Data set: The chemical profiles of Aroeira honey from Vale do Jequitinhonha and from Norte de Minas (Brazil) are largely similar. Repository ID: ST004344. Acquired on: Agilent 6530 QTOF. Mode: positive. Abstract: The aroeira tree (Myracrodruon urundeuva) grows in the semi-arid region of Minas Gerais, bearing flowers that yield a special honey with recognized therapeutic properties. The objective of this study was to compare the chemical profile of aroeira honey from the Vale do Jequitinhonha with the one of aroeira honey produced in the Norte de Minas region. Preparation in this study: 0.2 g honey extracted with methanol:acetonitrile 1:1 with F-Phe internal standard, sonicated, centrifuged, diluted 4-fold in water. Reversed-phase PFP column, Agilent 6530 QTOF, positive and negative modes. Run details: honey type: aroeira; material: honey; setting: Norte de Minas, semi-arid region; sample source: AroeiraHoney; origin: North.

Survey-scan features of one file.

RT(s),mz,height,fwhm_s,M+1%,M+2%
328,180.977,9.9e2,4,-,-
329,308.116,1.2e3,15,-,-
329,115.039,1.1e3,11,-,-
329,140.986,1.0e3,15,-,-
330,244.942,1.8e3,51,-,-
330,134.895,1.7e3,9,-,-
330,312.143,1.1e3,2,-,-
330,126.949,1.1e3,16,-,-
330,120.907,1.0e3,13,-,-
331,127.041,2.2e3,4,-,-
331,216.978,1.0e3,13,-,-
332,140.956,1.4e3,3,-,-
332,241.027,1.0e3,5,-,-
332,167.035,9.7e2,4,-,-
332,221.092,9.7e2,4,-,-
332,384.148,3.4e3,8,-,-
333,203.079,1.4e3,4,-,-
333,326.127,1.3e3,5,-,-
333,394.208,1.0e3,7,-,-
334,137.964,1.4e3,27,-,-
334,136.075,1.1e3,10,-,-
334,135.038,9.8e2,5,-,-
334,121.030,2.4e3,10,-,-
334,413.220,1.0e3,8,-,-
334,405.127,9.8e2,7,-,-
335,325.270,9.7e2,5,-,-
335,109.944,1.4e3,3,-,-
335,114.949,1.1e3,12,-,-
336,122.097,2.3e3,5,-,-
336,149.062,2.0e3,6,-,-
336,135.116,1.0e3,5,-,-
336,315.156,1.4e3,9,-,-
336,273.185,1.1e3,13,-,-
337,170.996,1.4e3,23,-,-
337,206.091,1.2e3,5,-,-
337,175.921,1.1e3,11,-,-
337,158.996,1.0e3,4,-,-
338,279.160,1.4e3,20,-,-
338,160.087,1.1e3,4,-,-
338,118.065,1.0e3,5,-,-
